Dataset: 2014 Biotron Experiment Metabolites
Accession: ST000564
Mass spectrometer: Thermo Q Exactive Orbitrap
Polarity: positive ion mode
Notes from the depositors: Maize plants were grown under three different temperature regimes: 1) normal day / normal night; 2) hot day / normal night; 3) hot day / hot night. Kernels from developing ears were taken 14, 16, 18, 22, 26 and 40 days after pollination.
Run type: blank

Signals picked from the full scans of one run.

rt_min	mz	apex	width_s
0.07	74.097	3.1e6	1
0.07	168.919	6.6e5	1
0.07	89.108	4.1e5	1
0.08	187.016	3.5e6	1
0.08	149.013	5.5e5	2
0.08	159.969	4.0e8	1
0.08	141.958	3.4e8	1
0.08	182.985	1.9e8	1
0.08	136.953	1.0e8	1
0.08	118.943	9.6e7	2
0.08	287.888	4.0e7	1
0.08	164.948	2.9e7	39
0.08	113.964	2.6e7	1
0.08	157.974	2.5e7	1
0.08	139.963	2.1e7	1
0.08	186.980	2.0e7	1
0.08	305.898	1.7e7	1
0.08	187.963	1.7e7	2
0.08	158.972	1.3e7	1
0.08	180.989	1.2e7	1
0.08	140.962	1.1e7	1
0.08	200.972	1.1e7	1
0.08	155.974	1.0e7	1
0.08	328.914	9.5e6	1
0.08	173.985	8.8e6	1
0.08	146.937	8.7e6	2
0.08	264.872	8.0e6	1
0.08	163.965	7.8e6	1
0.08	160.969	7.1e6	1
0.08	142.959	6.6e6	1
0.08	177.980	6.5e6	1
0.08	223.988	6.5e6	1
0.08	134.958	5.8e6	1
0.08	131.974	5.6e6	1
0.08	116.947	5.5e6	3
0.08	285.893	4.9e6	1
0.08	154.964	4.8e6	29
0.08	172.977	4.8e6	1
0.08	117.946	4.5e6	2
0.08	100.932	4.2e6	1
0.08	282.882	4.1e6	2
0.08	181.988	3.8e6	1
0.08	135.956	3.6e6	2
0.08	145.954	3.6e6	1
0.08	144.982	3.5e6	2
0.08	197.000	3.5e6	1
0.08	140.996	3.2e6	1
0.08	97.969	2.8e6	1
0.08	246.861	2.7e6	1
0.08	200.995	2.7e6	1
0.08	138.480	2.7e6	1
0.08	286.891	2.5e6	1
0.08	126.972	2.3e6	1
0.08	137.954	2.3e6	16
0.08	336.801	2.1e6	1
0.08	119.943	2.0e6	1
0.08	167.998	2.0e6	1
0.08	154.967	1.9e6	1
0.08	304.901	1.9e6	2
0.08	277.904	1.9e6	2
0.08	303.903	1.8e6	2
0.08	163.983	1.8e6	2
0.08	90.948	1.8e6	1
0.08	195.993	1.7e6	1
0.08	259.893	1.6e6	1
0.08	162.953	1.6e6	38
0.08	160.985	1.6e6	1
0.08	117.980	1.5e6	1
0.08	163.951	1.4e6	2
0.08	111.968	1.4e6	1
0.08	142.991	1.3e6	1
0.08	364.796	1.2e6	2
0.08	146.980	1.2e6	2
0.08	83.061	1.2e6	5
0.08	201.979	1.2e6	2
0.08	108.958	1.1e6	2
0.08	117.959	1.1e6	1
0.08	326.919	1.1e6	2
0.08	185.968	1.1e6	1
0.08	179.980	1.1e6	1
0.08	142.955	1.0e6	1
0.08	132.958	1.0e6	16
0.08	262.876	1.0e6	2
0.08	154.990	9.8e5	1
0.08	98.512	9.7e5	1
0.08	74.954	9.7e5	15
0.08	254.888	9.6e5	2
0.08	263.875	9.6e5	1
0.08	96.960	9.5e5	1
0.08	318.791	9.5e5	1
0.08	162.967	9.5e5	1
0.08	339.859	9.1e5	13
0.08	115.979	9.0e5	1
0.08	213.946	8.9e5	1
0.08	248.900	8.7e5	45
0.08	177.956	8.2e5	1
0.08	201.972	7.9e5	2
0.08	202.438	7.8e5	1
0.08	280.887	7.8e5	1
0.08	178.975	7.7e5	38
0.08	301.903	7.7e5	1
0.08	216.435	7.4e5	1
0.08	116.972	7.3e5	1
0.08	300.919	7.3e5	2
0.08	126.055	7.3e5	9
0.08	165.962	7.1e5	1
0.08	185.983	7.0e5	1
0.08	205.974	6.9e5	3
0.08	114.964	6.9e5	1
0.08	201.990	6.9e5	1
0.08	87.045	6.8e5	7
0.08	186.076	6.8e5	8
0.08	190.978	6.6e5	1
0.08	183.982	6.6e5	1
0.08	281.885	6.4e5	1
0.08	153.978	6.3e5	1
0.08	165.948	6.3e5	22
0.08	72.937	5.9e5	1
0.08	153.956	5.9e5	1
0.08	327.917	5.8e5	2
0.08	464.722	5.7e5	2
0.08	291.884	5.7e5	1
0.08	198.977	5.6e5	1
0.08	176.971	5.5e5	1
0.08	135.969	5.4e5	1
0.08	105.016	5.4e5	1
0.08	119.975	5.2e5	1
0.08	236.877	5.1e5	1
0.08	139.039	5.1e5	12
0.08	192.943	5.0e5	39
0.08	179.493	5.0e5	1
0.08	202.996	4.9e5	1
0.08	125.023	4.9e5	4
0.08	162.980	4.9e5	1
0.08	227.943	4.9e5	1
0.08	215.458	4.9e5	1
0.08	112.039	4.8e5	5
0.08	175.060	4.6e5	6
0.08	86.060	4.6e5	11
0.08	290.912	4.5e5	1
0.08	226.011	4.5e5	1
0.08	112.967	4.2e5	2
0.08	193.989	4.2e5	47
0.08	149.961	4.2e5	1
0.08	138.980	4.1e5	2
0.08	276.896	3.8e5	1
0.08	224.987	3.8e5	1
0.08	170.488	3.5e5	3
0.08	309.893	3.4e5	1
0.08	359.817	3.4e5	2
0.08	129.979	3.3e5	2
0.08	152.968	3.3e5	28
0.08	121.966	3.2e5	2
0.08	167.962	3.2e5	2
0.08	263.888	3.2e5	2
0.08	400.799	3.2e5	2
0.08	153.967	3.2e5	13
0.08	318.907	3.2e5	2
0.08	125.964	3.2e5	2
0.08	334.807	3.1e5	3
0.08	247.942	3.1e5	2
0.08	363.800	3.1e5	1
0.08	169.990	3.1e5	2
0.08	206.452	2.9e5	1
0.08	147.952	2.9e5	1
0.08	116.071	2.9e5	19
0.08	123.044	2.8e5	2
0.08	149.986	2.8e5	2
0.08	114.971	2.8e5	9
0.08	138.995	2.7e5	2
0.08	116.524	2.7e5	1
0.08	202.070	2.7e5	6
0.08	281.899	2.5e5	2
0.08	98.937	2.5e5	2
0.08	190.987	2.4e5	3
0.08	94.065	2.4e5	2
0.08	99.935	2.4e5	2
0.08	130.050	2.4e5	7
0.08	113.035	2.4e5	5
0.08	171.968	2.3e5	2
0.08	84.045	2.3e5	7
0.09	157.050	7.1e5	38
0.09	204.086	5.4e5	8
0.09	185.954	2.8e5	3
0.12	141.091	2.5e5	22
0.13	102.971	2.1e6	46
0.13	88.024	1.4e6	1
0.13	85.029	1.3e6	7
0.13	101.060	1.0e6	8
0.13	115.075	9.5e5	9
0.13	143.107	4.2e5	15
0.13	124.039	3.8e5	14
0.13	129.091	3.6e5	9
0.13	76.040	3.1e5	8
0.13	85.065	3.0e5	5
0.13	127.075	3.0e5	15
0.13	141.055	2.9e5	17
0.13	155.034	2.8e5	15
0.13	125.060	2.5e5	16
0.13	74.061	4.4e5	16
0.15	198.909	6.4e5	47
0.16	159.963	4.5e5	1
0.16	157.123	2.5e5	18
0.17	160.022	3.1e5	9
0.19	216.919	2.7e6	49
0.19	150.969	2.2e6	27
0.19	178.964	1.9e6	37
0.19	188.924	5.7e5	47
0.19	316.843	3.4e5	18
0.19	252.943	3.1e5	19
0.19	143.070	2.8e5	25
0.22	159.963	4.1e5	3
0.25	170.973	3.1e5	48
0.25	159.917	2.7e5	10
0.26	182.959	2.7e6	46
0.28	159.964	4.3e5	7
0.30	226.923	3.2e5	46
0.30	266.911	2.2e5	45
0.34	129.055	2.8e5	34
0.40	160.971	1.6e6	7
0.42	172.953	2.2e5	45
0.46	139.039	2.3e5	33
0.53	143.997	2.3e6	45
0.55	148.976	2.0e6	45
0.61	159.964	2.5e5	9
0.67	190.002	3.2e5	44
0.67	218.958	2.3e5	34
0.68	159.964	2.4e5	7
0.70	162.007	3.5e5	46
0.74	152.998	5.3e5	42
0.76	167.013	6.7e5	45
0.76	214.988	4.0e5	9
0.76	125.003	2.5e5	44
0.78	154.993	2.8e5	45
0.79	200.947	2.4e5	45
0.80	166.986	1.2e6	45
0.80	141.014	2.5e5	45
0.81	120.981	2.3e6	46
0.81	116.967	1.1e6	50
0.81	126.999	9.0e5	46
0.81	88.024	7.7e5	2
0.81	138.992	4.1e5	45
0.81	176.981	2.2e5	32
0.81	130.965	5.0e5	46
0.81	159.964	2.2e5	3
0.86	144.961	5.3e5	49
0.90	98.985	9.6e5	14
0.90	119.010	2.3e5	51
0.91	102.971	9.7e6	1
0.91	140.069	1.0e6	44
0.92	172.953	1.1e6	2
0.92	190.963	5.8e5	2
0.92	195.969	5.4e5	2
0.92	157.084	4.2e5	47
0.92	223.963	3.8e5	2
0.92	83.022	2.7e5	6
0.92	90.527	7.9e6	3
0.92	79.019	6.0e6	3
0.92	88.024	3.8e6	3
0.92	200.948	1.4e6	2
0.92	218.958	1.0e6	2
0.92	102.035	9.4e5	2
0.92	199.002	5.6e5	3
0.92	91.028	5.2e5	3
0.92	99.056	4.6e5	6
0.92	86.994	4.2e5	2
0.92	93.016	4.1e5	2
0.92	300.872	3.5e5	2
0.92	81.508	2.8e5	3
0.92	154.942	2.5e5	2
0.92	97.029	2.3e5	3
0.92	92.523	2.2e5	3
0.93	120.981	5.1e7	3
0.93	143.997	4.0e7	3
0.93	148.976	3.7e7	3
0.93	102.971	3.6e7	3
0.93	125.987	2.9e7	3
0.93	184.986	1.6e7	3
0.93	138.992	1.0e7	3
0.93	84.961	1.0e7	3
0.93	171.992	8.9e6	3
0.93	130.966	8.5e6	3
0.93	161.970	7.8e6	3
0.93	167.013	6.8e6	4
0.93	99.532	3.8e6	3
0.93	105.004	3.1e6	2
0.93	162.992	2.3e6	3
0.93	128.020	2.0e6	2
0.93	123.014	1.7e6	2
0.93	151.009	1.2e6	3
0.93	176.971	1.2e6	3
0.93	181.002	9.9e5	4
0.93	188.979	8.8e5	3
0.93	132.998	8.6e5	2
0.93	152.969	8.5e5	3
0.93	106.964	8.4e5	3
0.93	147.990	7.9e5	3
0.93	145.955	7.1e5	3
0.93	163.003	6.4e5	3
0.93	146.030	6.3e5	3
0.93	186.007	6.2e5	3
0.93	213.019	6.0e5	5
0.93	110.009	5.3e5	2
0.93	81.521	5.2e5	2
0.93	158.013	5.2e5	3
0.93	151.035	4.8e5	3
0.93	144.981	4.7e5	3
0.93	175.985	4.7e5	3
0.93	142.991	4.4e5	3
0.93	116.987	4.4e5	3
0.93	129.980	4.0e5	3
0.93	284.900	3.7e5	2
0.93	165.963	3.6e5	3
0.93	226.012	3.3e5	3
0.93	140.002	3.2e5	3
0.93	144.992	3.2e5	2
0.93	174.025	3.1e5	3
0.93	100.034	2.8e5	3
0.93	116.972	2.7e5	4
0.93	125.012	2.5e5	2
0.93	142.985	2.3e5	3
0.93	166.987	2.1e7	4
0.93	248.901	7.4e6	5
0.93	162.008	6.2e6	4
0.93	190.002	4.1e6	4
0.93	194.982	1.2e6	4
0.93	230.890	1.2e6	5
0.93	124.974	1.0e6	3
0.93	179.981	5.6e5	4
0.93	117.980	4.6e5	3
0.93	170.979	4.5e5	4
0.93	181.976	3.1e5	3
0.93	265.914	2.5e5	5
0.94	70.013	8.5e5	3
0.94	246.905	4.5e5	5
0.94	111.040	2.5e5	3
0.94	216.951	6.8e5	3
0.94	139.988	4.6e5	4
0.95	254.932	3.4e5	4
0.95	448.834	2.7e5	4
0.95	232.928	1.1e7	4
0.95	214.918	2.7e6	4
0.95	344.876	2.4e6	3
0.95	255.944	2.2e6	4
0.95	234.961	1.2e6	4
0.95	278.934	5.1e5	4
0.95	236.921	4.5e5	4
0.95	105.103	4.0e5	4
0.95	604.791	4.0e5	3
0.95	260.923	3.7e5	4
0.95	346.908	2.9e5	3
0.95	257.977	2.7e5	4
0.95	252.897	2.7e5	4
0.95	336.886	2.6e5	5
0.95	270.907	2.3e5	4
0.96	89.108	1.3e7	4
0.96	250.939	8.1e6	4
0.96	160.181	6.2e6	5
0.96	72.082	4.2e6	4
0.96	362.887	3.4e6	3
0.96	266.911	2.4e6	5
0.96	271.917	2.3e6	5
0.96	474.835	1.9e6	3
0.96	490.807	1.6e6	3
0.96	378.858	1.5e6	4
0.96	273.955	1.2e6	4
0.96	289.927	1.2e6	5
0.96	360.848	8.6e5	4
0.96	380.897	6.3e5	3
0.96	268.912	5.8e5	4
0.96	385.902	5.8e5	3
0.96	620.763	3.9e5	3
0.96	401.875	3.7e5	4
0.96	506.778	3.2e5	4
0.96	382.854	2.7e5	3
0.96	494.801	2.5e5	3
0.96	247.904	2.4e5	5
0.96	332.852	2.3e5	4
0.96	478.827	2.2e5	3
0.96	267.927	4.3e5	4
0.96	412.863	3.8e5	4
0.96	350.864	2.8e5	4
0.96	269.922	2.4e5	5
0.97	160.986	1.3e6	4
0.97	282.905	1.2e6	6
0.97	162.981	5.2e5	5
0.97	143.155	2.4e5	5
0.97	396.870	2.2e5	4
0.98	265.927	2.6e5	4
0.98	158.985	2.4e5	8
0.99	142.098	2.3e7	3
0.99	124.087	8.1e5	4
0.99	140.082	3.9e5	4
0.99	300.915	3.2e5	5
0.99	135.970	2.4e5	8
0.99	428.835	3.7e5	5
1.00	117.959	3.4e5	10
1.01	170.958	2.3e6	6
1.01	152.947	1.4e6	6
1.01	298.877	1.1e6	5
